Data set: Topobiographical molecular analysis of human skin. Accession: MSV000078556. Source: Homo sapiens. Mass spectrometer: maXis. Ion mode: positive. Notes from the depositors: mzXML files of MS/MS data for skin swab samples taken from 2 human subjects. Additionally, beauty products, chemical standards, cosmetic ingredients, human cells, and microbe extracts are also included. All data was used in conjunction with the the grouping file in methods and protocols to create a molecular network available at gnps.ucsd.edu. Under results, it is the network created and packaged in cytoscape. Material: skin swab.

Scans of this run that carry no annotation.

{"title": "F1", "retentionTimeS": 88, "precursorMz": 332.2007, "masses": [105.0325,106.0364,106.9928,116.1050,127.0892,149.0604,150.0630,159.0987,183.1810,186.0148,187.1148,195.1188,199.1865,244.1216,266.0737,290.1312,313.2137,315.1252,315.2404,316.1263,324.2175,330.1554], "heights": [17,5,4,6,4,100,14,5,6,5,5,5,5,7,6,5,5,9,5,8,5,6]}

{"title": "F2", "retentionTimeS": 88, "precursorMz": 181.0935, "masses": [95.0898,97.9681,98.0224,106.0385,111.9668,118.0499,123.0442,124.0722,127.0488,134.1076,137.9665,138.0600,138.9585,141.9580,143.0407,150.1395,155.1087,156.9840,159.0560,159.9663,160.0531,165.0883], "heights": [19,100,23,20,16,19,19,19,20,18,17,19,16,60,19,17,16,16,22,17,22,60]}

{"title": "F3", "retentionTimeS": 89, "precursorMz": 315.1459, "masses": [98.0204,102.0534,105.0330,116.0771,137.0898,149.0601,150.0653,157.0836,181.0946,186.1097,187.0875,197.0930,207.1414,222.1266,239.1701,265.1016,285.0833,289.1363,305.1828,312.1924,313.1275,313.1924], "heights": [5,3,15,4,4,100,11,4,3,4,3,5,4,4,3,4,4,5,4,5,5,11]}

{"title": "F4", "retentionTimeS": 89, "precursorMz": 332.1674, "masses": [102.0534,105.0331,116.8776,132.1004,142.0887,148.9262,149.0588,150.0621,159.0786,159.0998,165.1365,167.0378,169.0494,183.0989,184.9803,188.1170,196.0309,197.8669,218.1088,234.9942,237.0071,330.2023], "heights": [7,25,5,5,6,5,100,15,5,6,5,6,6,5,5,5,5,5,6,6,5,5]}

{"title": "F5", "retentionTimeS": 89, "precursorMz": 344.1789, "masses": [105.0329,106.0351,123.1195,163.0754,164.0773,166.0883,176.0978,183.0971,184.0647,184.1002,188.9770,197.0148,208.0381,212.1160,229.1181,267.0021,274.1944,301.1496,306.7131,315.1310,326.2039,332.1490], "heights": [25,8,5,100,27,5,6,35,5,9,5,6,6,5,5,5,5,6,5,5,7,5]}

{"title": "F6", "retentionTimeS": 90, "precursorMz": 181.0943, "masses": [95.0861,95.9760,97.9685,114.9509,124.0479,136.1114,137.0963,140.9509,141.0950,141.9605,155.1211,158.0946,158.9081,159.9675,165.0888,179.0681,179.1000], "heights": [43,45,57,55,45,50,55,45,45,100,48,60,55,38,98,93,50]}

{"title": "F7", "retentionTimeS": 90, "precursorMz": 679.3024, "masses": [111.0744,138.0179,240.0411,259.1686,307.0336,337.1058,338.1101,339.1061,365.1360,366.1394,367.1443,369.0580,378.0582,385.0453,393.0616,397.1364,407.1363,426.3918,493.1699,507.7505,552.4069,598.1279], "heights": [6,7,8,7,6,46,11,11,100,23,11,7,7,8,7,7,9,10,8,8,7,9]}

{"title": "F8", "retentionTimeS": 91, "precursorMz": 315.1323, "masses": [98.0598,105.0334,106.0385,109.0697,109.9415,110.0701,118.0607,129.0965,138.1044,149.0594,150.0631,155.0914,195.1059,196.0643,215.0305,221.0966,237.1051,241.1576,256.1843,271.2654,290.0398,313.1953], "heights": [7,51,13,7,8,9,8,7,7,100,12,7,8,8,8,7,8,10,7,7,16,18]}

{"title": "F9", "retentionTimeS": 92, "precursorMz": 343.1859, "masses": [105.0335,106.0419,107.0339,110.0730,139.9754,149.0549,153.0159,160.9903,163.0750,164.0783,175.0651,175.1098,182.0820,183.0986,183.1461,183.9947,184.1030,247.8296,258.0240,287.0373,305.2733,323.1123], "heights": [40,7,6,6,5,5,6,7,100,14,6,6,5,8,6,5,5,6,5,6,6,5]}

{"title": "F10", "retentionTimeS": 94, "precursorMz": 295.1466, "masses": [91.0522,120.0805,121.0835,130.0539,136.0617,136.0819,149.0586,150.0567,160.0557,166.0852,166.8657,167.0898,181.0638,182.0814,204.1390,224.0749,232.0973,239.2439,271.0212,271.1410,276.0182,278.1060], "heights": [8,50,14,10,17,14,15,8,10,100,9,16,9,20,9,9,26,9,11,10,9,19]}

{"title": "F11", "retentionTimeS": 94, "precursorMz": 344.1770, "masses": [105.0327,106.0351,109.0676,110.0708,127.0085,136.0836,156.0785,163.0352,163.0761,164.0788,165.0761,182.0908,183.1010,198.0936,201.1416,246.1576,267.1353,268.1747,269.0333,301.0579,329.8231,342.1561], "heights": [63,8,8,8,7,7,7,6,100,36,9,7,8,7,7,6,6,7,7,8,9,10]}

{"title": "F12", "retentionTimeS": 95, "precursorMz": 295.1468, "masses": [94.0746,103.0560,110.0696,120.0799,121.0823,128.0654,131.1104,149.0590,160.0619,166.0064,166.0863,167.0888,182.0804,215.0509,223.0819,232.0967,257.2478,277.1137,278.1036,279.1042,286.1116,293.1300], "heights": [7,14,5,58,8,5,5,8,8,5,100,12,13,5,5,18,13,5,11,9,5,5]}

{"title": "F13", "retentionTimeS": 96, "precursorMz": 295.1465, "masses": [91.0540,103.0547,110.0666,120.0806,123.1128,136.0654,137.0804,153.0625,153.0798,166.0871,183.1378,184.0835,186.0921,199.0770,230.0249,232.0965,257.2473,275.1170,276.1635,277.2285,278.1035,279.1007], "heights": [6,16,6,80,7,9,6,6,8,100,6,6,11,7,7,28,14,7,6,6,27,9]}

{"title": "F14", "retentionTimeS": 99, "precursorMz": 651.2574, "masses": [99.0013,149.0622,197.0596,221.1026,254.8590,260.0337,286.9902,304.9295,309.1592,313.1576,336.2749,337.1021,338.1041,339.1069,365.0241,404.0811,507.1774,516.9726,518.0220,559.2277,571.0731,637.2067], "heights": [7,8,7,7,7,7,7,8,7,7,7,100,36,15,7,8,10,7,9,8,9,7]}

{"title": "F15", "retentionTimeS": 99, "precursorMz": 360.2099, "masses": [105.0341,123.0446,131.1173,140.0440,157.1136,163.0754,174.0668,197.0428,199.0619,214.1190,215.9910,227.1790,230.1156,246.1203,247.0508,271.1018,298.1415,319.2069,339.1176,343.1546,344.1525,358.1967], "heights": [24,5,4,4,4,100,5,5,10,5,5,4,4,4,4,5,5,5,5,13,8,8]}

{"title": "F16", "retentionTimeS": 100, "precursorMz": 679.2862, "masses": [110.9760,160.9928,247.0257,292.0344,292.1330,295.1039,307.1347,315.1875,321.1566,330.3289,337.1060,338.1071,339.1052,359.0502,365.1353,366.1404,432.1470,525.6982,554.7415,564.0435,580.6349,677.3198], "heights": [4,4,4,4,6,6,7,5,4,5,38,17,7,4,100,16,7,6,5,4,6,9]}

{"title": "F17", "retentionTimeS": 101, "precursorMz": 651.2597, "masses": [132.1005,240.0412,241.0805,249.2809,315.0287,337.1041,338.1083,339.1065,347.9030,355.1951,365.1525,369.0428,373.7292,417.1958,433.0693,452.0376,509.1361,531.1695,539.2193,569.5869,640.3123,647.5477], "heights": [6,5,5,5,5,100,20,11,5,5,5,5,5,6,5,5,5,5,7,5,5,7]}

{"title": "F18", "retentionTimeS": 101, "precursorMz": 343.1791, "masses": [100.1143,105.0341,106.0394,110.0709,114.1317,125.1021,156.0765,157.0782,163.0353,163.0751,164.0784,173.0949,179.0522,181.0777,218.1177,226.1185,229.1213,262.0125,285.1237,291.0058,301.6744,341.1861], "heights": [7,38,19,7,6,7,19,6,7,100,18,7,8,6,6,6,7,6,7,6,7,11]}

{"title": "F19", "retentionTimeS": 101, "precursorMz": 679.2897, "masses": [163.0302,226.0796,280.0466,337.1038,338.1044,339.1083,364.9253,365.1350,366.1389,371.0816,380.1450,422.1081,438.0697,439.1608,445.2318,507.2669,508.2033,524.7823,548.9543,563.1136,669.4822,676.3319], "heights": [4,4,4,52,14,8,4,100,33,4,4,4,4,4,4,4,4,4,5,4,4,4]}

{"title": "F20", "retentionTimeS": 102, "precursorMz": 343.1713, "masses": [105.0333,106.0304,110.0693,156.0763,163.0761,164.0794,167.0456,175.0020,181.0853,183.0681,183.1032,206.0042,211.1125,211.1471,217.0472,230.1458,237.0654,299.1512,305.1622,324.1711,339.1177,341.1783], "heights": [54,5,8,14,100,25,5,5,5,6,6,5,6,5,6,7,6,6,5,5,5,8]}

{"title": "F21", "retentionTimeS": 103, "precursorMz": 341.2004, "masses": [105.0330,106.0365,110.0744,121.0654,127.0758,133.0804,136.0744,156.0775,157.0788,163.0750,163.1038,164.0787,167.0456,181.0506,263.0177,268.2025,285.0096,287.0643,323.0944,329.6788,335.9250,339.1096], "heights": [30,7,14,7,7,7,7,36,7,100,7,15,8,7,8,8,8,8,8,9,9,8]}

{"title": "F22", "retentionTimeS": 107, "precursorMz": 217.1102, "masses": [105.0338,106.0366,111.0850,115.0528,117.0758,121.0676,125.0605,128.0594,139.0876,142.0887,144.0806,145.0804,147.0445,150.9838,160.9864,165.0599,165.1442,170.0607,170.9357,172.9511,181.0880,183.1017], "heights": [7,15,8,7,7,8,10,8,8,9,100,11,8,8,7,10,8,7,8,7,8,13]}

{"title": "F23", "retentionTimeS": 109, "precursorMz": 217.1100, "masses": [93.0611,105.0353,113.9618,130.0676,131.0672,143.0742,144.0813,145.0644,145.0853,155.0741,156.9791,160.9930,173.1054,178.9990,181.0505,183.1245,184.1080,195.1106,200.0968,200.1278,205.1973,215.0892], "heights": [6,6,7,7,7,7,100,6,17,8,6,6,7,8,6,7,8,6,6,6,6,6]}

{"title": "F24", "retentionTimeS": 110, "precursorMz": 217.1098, "masses": [91.0522,95.0491,103.0570,105.0313,107.9616,117.0711,120.0862,128.0595,129.1029,141.0879,143.0726,144.0805,145.0829,156.0859,157.0587,164.0421,171.0942,174.0615,175.1194,190.0309,194.9361,198.1038], "heights": [7,8,13,7,8,11,8,7,8,12,16,100,12,7,7,8,9,7,10,7,8,8]}

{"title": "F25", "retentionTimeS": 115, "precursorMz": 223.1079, "masses": [108.0795,111.0640,117.0690,117.9744,125.0332,133.0671,141.0950,142.0864,147.0773,148.1146,155.0816,159.1013,159.9703,161.0585,163.0759,178.9698,183.0950,189.0975,197.1075,204.1079,205.0774,207.1014], "heights": [55,50,66,61,58,68,58,66,71,61,63,61,100,55,58,53,53,53,63,58,58,66]}

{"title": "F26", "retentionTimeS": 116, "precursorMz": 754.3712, "masses": [113.0700,163.0759,271.1029,332.1346,337.1014,364.1509,400.1816,454.6842,463.7027,537.1575,541.1835,541.6786,592.2297,597.2628,612.9584,618.7712,619.2576,653.2488,653.9388,715.8354,727.2946,752.1185], "heights": [69,86,90,63,69,100,78,78,96,61,71,63,86,98,61,67,86,82,61,73,71,65]}

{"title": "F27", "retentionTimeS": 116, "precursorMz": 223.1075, "masses": [95.0860,107.0813,111.0431,115.0512,115.9765,123.0786,129.0536,129.1124,135.0811,137.0992,139.0712,147.1192,153.0947,157.0513,165.1295,186.1071,191.0574,195.1134,205.0821,206.0784,221.0735,221.1055], "heights": [76,67,61,64,61,82,82,61,70,91,67,70,64,82,76,64,73,82,100,76,73,70]}

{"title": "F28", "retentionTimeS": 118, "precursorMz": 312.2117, "masses": [93.0706,105.0322,110.0736,121.0391,139.1133,149.0575,151.1046,156.0731,165.0905,172.0761,198.0684,211.1528,221.1611,235.0033,249.1616,255.1510,266.1831,267.1951,268.2004,271.2687,294.1810,295.1809], "heights": [24,100,74,22,21,98,21,43,20,19,21,20,39,21,23,25,84,26,21,27,50,36]}

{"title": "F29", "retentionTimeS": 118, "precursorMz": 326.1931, "masses": [93.0457,94.0630,111.0765,113.0551,114.0913,138.1031,139.0500,140.0859,153.0651,156.0762,166.0653,203.0978,212.0633,237.1725,239.1886,245.2258,251.1428,266.1613,267.0541,299.7021,301.0633,318.1774], "heights": [74,45,45,41,40,41,43,41,47,100,40,41,57,55,40,45,43,40,41,40,43,43]}

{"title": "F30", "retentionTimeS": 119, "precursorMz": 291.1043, "masses": [91.0546,103.0531,111.0425,119.0494,120.0815,123.0441,124.0473,127.0394,131.0483,139.0392,140.0423,147.0426,151.0403,163.0377,165.0550,169.0499,176.0540,181.0482,207.0649,208.0674,249.0748,273.0762], "heights": [2,2,4,6,2,58,6,3,3,100,7,23,4,3,21,6,2,2,17,3,4,6]}

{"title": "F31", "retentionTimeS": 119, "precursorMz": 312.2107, "masses": [97.0778,101.0735,105.0322,110.0697,131.0636,132.0685,148.0911,149.0586,156.0686,173.0269,175.0098,188.0762,203.1261,221.1662,231.1694,259.8349,266.1843,267.1874,270.1728,276.1075,294.1176,294.1797], "heights": [20,16,70,44,29,17,16,100,27,19,16,19,17,56,18,21,56,21,18,18,17,49]}

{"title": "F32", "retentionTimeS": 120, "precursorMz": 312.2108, "masses": [97.0994,105.0343,110.0718,112.0751,116.0665,139.0393,141.0596,148.0880,149.0591,149.1011,151.0391,156.0789,180.0784,221.1636,222.1643,238.1707,246.1391,251.1537,266.1883,279.1323,294.1777,295.1788], "heights": [7,9,10,8,7,8,7,7,100,11,10,16,7,31,12,11,7,7,23,7,19,8]}

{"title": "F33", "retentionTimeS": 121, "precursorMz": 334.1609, "masses": [105.0304,146.0570,149.0603,150.0630,163.0963,164.8199,175.0493,217.0384,219.0732,219.1514,225.0971,240.1584,298.1116,301.1532,315.1197,316.1244,322.9229,324.3788,329.1917,331.8087,331.8377,332.1798], "heights": [18,19,100,16,13,11,11,10,10,10,13,10,13,11,22,48,13,13,10,11,11,23]}

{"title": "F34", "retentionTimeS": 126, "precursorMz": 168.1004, "masses": [93.0361,99.1022,103.0421,108.0919,109.0637,112.0429,113.0932,116.0665,117.0368,117.0915,121.0807,125.0616,131.1065,132.0639,132.1102,133.0162,142.0627,143.0907,148.0763,149.1170,150.1191,151.0693], "heights": [6,6,8,7,7,8,6,8,6,32,6,6,18,6,21,6,9,7,14,100,16,6]}

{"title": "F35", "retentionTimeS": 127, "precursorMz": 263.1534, "masses": [103.0537,111.0430,116.0713,120.0800,145.1004,146.0503,146.1033,150.0202,163.0721,166.0820,185.1048,196.0727,209.0863,218.1673,219.0781,220.8159,221.1558,243.1317,244.1466,249.8275,251.2012,261.1049], "heights": [30,17,100,87,16,18,16,18,16,50,18,17,22,20,18,25,22,16,16,18,16,34]}

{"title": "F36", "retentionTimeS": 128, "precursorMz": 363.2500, "masses": [129.1009,163.0769,164.0792,167.0704,181.0461,182.0808,201.0965,201.1219,232.1166,251.0945,261.1538,288.1770,313.1505,326.1671,344.1838,347.1680,352.1288,353.2117,354.1839,354.6818,361.1806,361.2178], "heights": [52,52,67,100,42,34,34,33,34,52,80,38,33,75,43,58,34,34,39,33,38,68]}

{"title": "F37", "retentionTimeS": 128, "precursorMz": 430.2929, "masses": [93.8684,120.0823,133.0624,137.0572,140.0812,185.1277,186.1430,191.1234,228.1381,229.1163,246.1457,253.1900,254.1199,298.2131,299.2139,316.1484,322.6834,350.0983,360.1588,409.1851,409.7282,413.2317], "heights": [12,16,31,15,11,53,10,10,12,17,100,12,13,42,42,10,11,10,12,12,11,12]}

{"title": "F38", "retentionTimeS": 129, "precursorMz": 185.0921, "masses": [93.0342,109.0290,110.0354,111.0458,112.0447,117.0389,123.0793,125.0598,125.9865,126.0646,127.0398,138.0296,139.0368,141.9607,147.0782,153.0543,154.0612,155.0676,159.9626,169.0502,170.0620,174.0379], "heights": [3,3,7,7,4,3,4,23,3,4,3,4,5,4,3,100,35,11,4,4,7,3]}

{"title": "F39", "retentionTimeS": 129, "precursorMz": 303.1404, "masses": [94.0406,122.0354,123.0394,137.0594,138.0633,139.0647,146.0864,151.0412,152.0630,153.0673,159.0595,169.0647,181.0624,197.0567,198.0544,211.0824,215.1122,241.0871,245.1604,253.0886,273.1104,285.1371], "heights": [9,20,3,100,9,2,2,3,7,4,2,3,3,3,2,3,2,3,2,4,10,3]}

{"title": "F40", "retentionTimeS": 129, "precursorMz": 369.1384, "masses": [120.0789,122.0672,136.0558,158.1351,171.0972,185.0801,226.0227,233.0050,256.8467,293.6983,297.1672,298.1964,303.1854,313.1469,317.1603,329.1590,329.1843,351.1651,362.7255,366.1465,367.1379,367.2029], "heights": [59,54,59,63,80,67,54,52,54,57,54,63,61,54,59,61,63,61,61,100,93,59]}

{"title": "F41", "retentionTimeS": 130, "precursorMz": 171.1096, "masses": [95.0879,111.0451,116.0686,123.0833,125.0976,127.0353,141.0524,141.0913,142.0602,152.1048,155.0346,160.0733,169.0501], "heights": [81,73,85,65,77,77,73,92,92,81,85,100,92]}

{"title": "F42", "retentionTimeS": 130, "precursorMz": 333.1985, "masses": [105.0340,120.0802,137.0590,144.0759,146.0580,149.0593,156.1033,167.0753,173.1259,175.1360,188.0709,201.1235,205.0975,215.1414,225.1031,259.0645,268.0920,297.1329,315.1227,317.1131,323.8560,331.1263], "heights": [14,11,11,7,19,100,8,19,26,8,23,52,19,17,12,14,7,7,9,10,9,13]}

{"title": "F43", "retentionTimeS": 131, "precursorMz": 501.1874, "masses": [102.0554,105.0344,110.0776,136.0743,171.1098,185.0739,186.0800,226.0467,243.1317,261.1024,280.9723,285.1392,348.7630,349.1837,427.7438,428.8837,445.8739,448.2240,470.2130,483.2439,487.7933,493.2407], "heights": [38,42,39,100,42,48,51,45,51,48,39,55,41,43,39,42,45,39,41,43,42,39]}

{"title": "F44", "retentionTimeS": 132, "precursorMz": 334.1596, "masses": [94.0399,105.0336,115.0551,122.0387,123.0431,130.0500,137.0601,138.0618,146.0613,149.0605,155.0865,167.0699,168.0724,173.1274,188.0696,189.0740,195.0744,205.0981,206.0981,283.0952,303.1236,314.6971], "heights": [13,14,14,15,14,20,100,16,15,55,11,70,12,19,41,21,12,24,17,12,19,9]}

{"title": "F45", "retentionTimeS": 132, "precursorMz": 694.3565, "masses": [130.0637,177.0876,183.1125,189.0837,320.1684,323.1532,361.1759,362.1956,382.1603,397.1335,451.2812,457.1631,481.2267,503.7352,522.2636,523.1893,545.7723,570.8213,627.6262,651.5815,678.5158,691.3035], "heights": [71,91,73,55,91,51,62,67,73,100,51,62,51,51,65,58,75,53,51,53,53,53]}

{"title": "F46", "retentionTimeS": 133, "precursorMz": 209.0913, "masses": [86.0827,89.8872,107.0607,120.0790,125.9899,129.1009,132.1036,133.1019,148.0881,149.0583,149.0964,150.1347,151.0790,156.0959,163.0353,169.1175,174.0274,184.1080,187.0768,188.0680,193.0828,194.0538], "heights": [30,29,29,26,26,100,30,38,28,65,48,26,27,28,26,38,30,27,30,28,31,43]}

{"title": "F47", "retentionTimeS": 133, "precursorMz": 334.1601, "masses": [94.0401,105.0341,115.0537,118.0644,122.0355,132.0814,137.0593,146.0590,149.0576,150.0608,167.0705,168.0732,187.0849,188.0707,189.0739,205.0971,206.1042,271.0997,303.1261,316.1276,317.1113,319.1501], "heights": [10,11,12,38,10,13,48,12,60,13,22,15,10,100,21,60,9,19,11,9,21,10]}

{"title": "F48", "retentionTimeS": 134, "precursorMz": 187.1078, "masses": [95.0133,95.0856,103.0535,105.0707,110.0394,111.0440,115.0491,123.0815,124.0816,125.0601,129.0740,133.0647,141.0896,151.0761,153.0539,154.0619,155.0699,169.0862,170.0590,170.0865,183.0680,185.0807], "heights": [11,7,12,6,21,15,6,45,15,68,7,12,10,34,100,46,14,19,7,8,7,65]}

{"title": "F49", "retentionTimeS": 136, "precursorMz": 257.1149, "masses": [94.0399,103.0567,108.0588,121.1025,129.1033,133.0654,134.0691,137.0591,138.0653,139.0668,163.0581,163.0768,165.0907,166.0920,170.1307,175.0707,180.0780,182.9577,192.0509,199.0575,207.1587,239.1267], "heights": [27,26,24,23,20,91,20,100,33,22,21,20,37,50,20,22,26,20,21,19,22,20]}

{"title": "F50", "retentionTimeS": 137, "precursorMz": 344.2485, "masses": [105.0346,131.0718,133.0860,134.0928,163.0747,164.0779,177.1124,178.1161,185.0809,187.1093,201.1220,215.0960,221.1359,239.1475,240.1491,247.1273,283.1755,284.1733,292.1687,327.2014,328.2055,329.2074], "heights": [17,4,48,4,39,5,29,3,6,8,5,6,6,8,4,6,7,4,4,100,23,6]}

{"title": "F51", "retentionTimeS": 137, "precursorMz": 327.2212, "masses": [89.0597,119.0501,119.9108,120.0785,130.0472,133.0858,134.0898,136.0746,166.0628,173.0908,177.1124,195.1230,205.1191,229.1526,239.1486,251.1402,255.1130,285.2799,290.1212,320.8716,325.1229,325.1624], "heights": [12,10,12,12,15,100,12,41,10,11,30,11,10,27,17,11,10,11,10,10,12,17]}

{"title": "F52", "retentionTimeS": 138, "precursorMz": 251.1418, "masses": [93.0498,106.0714,113.0996,119.0501,130.0857,134.0571,147.0807,147.1135,149.0560,167.0276,170.0840,176.0320,184.0540,197.9874,198.0489,205.1194,215.1219,217.1077,233.1295,234.1367,238.0553,249.1397], "heights": [16,15,16,15,18,16,16,26,16,18,16,21,20,18,18,16,59,33,100,19,16,29]}

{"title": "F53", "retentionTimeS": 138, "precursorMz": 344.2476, "masses": [103.0542,105.0341,119.0545,125.0932,132.1042,133.0859,137.0293,159.0963,163.0763,164.0808,175.1169,177.1138,215.1051,227.1723,239.1593,253.1114,258.1135,283.1769,327.2004,328.2000,336.6725,338.1627], "heights": [5,31,5,8,5,17,5,6,100,18,6,12,11,7,7,5,5,7,38,13,6,5]}

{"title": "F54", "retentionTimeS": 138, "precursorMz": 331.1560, "masses": [91.0548,105.0333,107.0493,116.0716,136.0754,137.0789,149.0594,150.0620,166.0850,173.1308,176.2035,185.1657,201.1248,206.0748,215.1364,219.1261,228.1588,231.1271,233.1465,243.1292,285.0600,329.1494], "heights": [12,47,14,8,82,16,100,14,14,10,8,18,14,11,11,11,9,9,19,9,8,18]}

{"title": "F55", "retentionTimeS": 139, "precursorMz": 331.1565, "masses": [91.0522,105.0334,129.1078,136.0754,137.0780,149.0596,150.0617,169.1349,173.1234,197.1265,201.1225,209.0144,230.1612,231.1754,233.1548,259.0598,276.8911,312.1280,313.1786,328.1930,329.1443,329.1869], "heights": [9,13,8,49,12,100,12,12,14,8,20,8,12,10,18,9,8,9,15,8,15,9]}

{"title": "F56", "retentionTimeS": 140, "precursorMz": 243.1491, "masses": [88.1258,121.0719,129.0634,130.0607,130.9670,132.1019,144.1024,147.0799,149.0931,153.1217,169.1200,183.1024,185.1021,195.1398,197.1280,198.1316,200.0979,207.1014,211.1318,225.1223,228.0450,241.1409], "heights": [11,9,13,9,9,100,22,11,10,9,9,9,9,9,87,43,10,11,30,12,9,43]}

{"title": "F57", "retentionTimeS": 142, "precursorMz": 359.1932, "masses": [98.0992,105.0332,127.0891,153.1487,155.0852,163.0748,164.0771,167.1046,175.1071,177.0939,193.0882,199.0406,205.1203,215.0713,240.0996,297.0779,304.1255,343.1521,348.1736,351.1778,351.8340,357.1273], "heights": [9,36,8,8,14,100,35,9,9,9,16,10,8,9,9,9,9,26,9,9,9,11]}

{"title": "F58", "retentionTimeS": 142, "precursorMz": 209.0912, "masses": [102.9552,105.0332,110.0750,120.0820,123.0772,129.0875,133.1033,135.0774,145.0500,149.0592,149.0937,149.1277,153.0517,153.0894,155.0666,165.0905,165.1288,167.1062,169.1207,189.1287,207.0978,207.1359], "heights": [33,56,40,45,57,33,49,87,33,84,57,33,43,56,35,47,40,48,83,45,100,56]}

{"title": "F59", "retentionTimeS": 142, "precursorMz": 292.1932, "masses": [104.0702,105.0315,107.0853,122.0810,123.0864,125.0931,130.0501,154.0605,171.1036,176.0591,177.0596,202.1044,219.0701,221.1380,243.0045,243.0479,259.0757,267.1321,268.0265,274.1629,277.1162,284.0000], "heights": [100,69,21,52,24,22,62,26,22,39,23,30,23,22,29,22,25,23,22,63,33,23]}

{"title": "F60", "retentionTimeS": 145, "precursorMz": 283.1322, "masses": [109.0635,111.1143,115.0768,118.0650,120.0807,128.0684,128.1089,155.0716,159.1113,168.0854,179.0708,209.1177,211.1095,213.0466,229.1874,231.1361,237.1358,249.1402,252.2532,265.1421,268.0826,281.1352], "heights": [39,34,33,40,34,34,34,36,34,41,34,34,64,43,40,44,34,49,40,46,41,100]}

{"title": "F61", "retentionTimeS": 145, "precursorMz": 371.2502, "masses": [115.9936,129.0621,131.0730,133.0865,146.0936,177.1126,195.1189,206.1070,216.0990,221.0877,221.1401,222.1445,239.1506,244.0740,255.1066,280.1221,283.1701,289.1127,300.6909,308.1216,351.1946,368.2083], "heights": [10,9,19,100,9,60,14,9,10,10,14,9,11,10,11,13,21,9,9,10,10,9]}

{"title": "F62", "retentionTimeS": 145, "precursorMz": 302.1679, "masses": [115.0525,116.0700,117.0576,130.0647,132.0826,156.0711,159.0915,160.0947,170.0578,171.0292,171.0743,174.0694,207.0957,219.1054,246.0984,257.1317,258.0463,267.1173,268.0754,285.1221,286.1303,286.1721], "heights": [14,16,9,17,19,15,55,20,14,9,13,11,9,9,9,24,9,17,24,100,28,11]}

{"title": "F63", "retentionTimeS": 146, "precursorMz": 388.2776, "masses": [104.0577,110.0735,125.1016,133.0856,177.1114,178.1162,179.1213,199.1781,201.1190,207.1345,209.1523,221.1375,227.1592,260.0977,309.1907,327.1990,353.2144,371.2271,372.2291,373.2289,374.1673,386.2220], "heights": [5,3,3,48,26,4,3,4,4,6,4,15,4,3,3,6,6,100,19,6,5,6]}
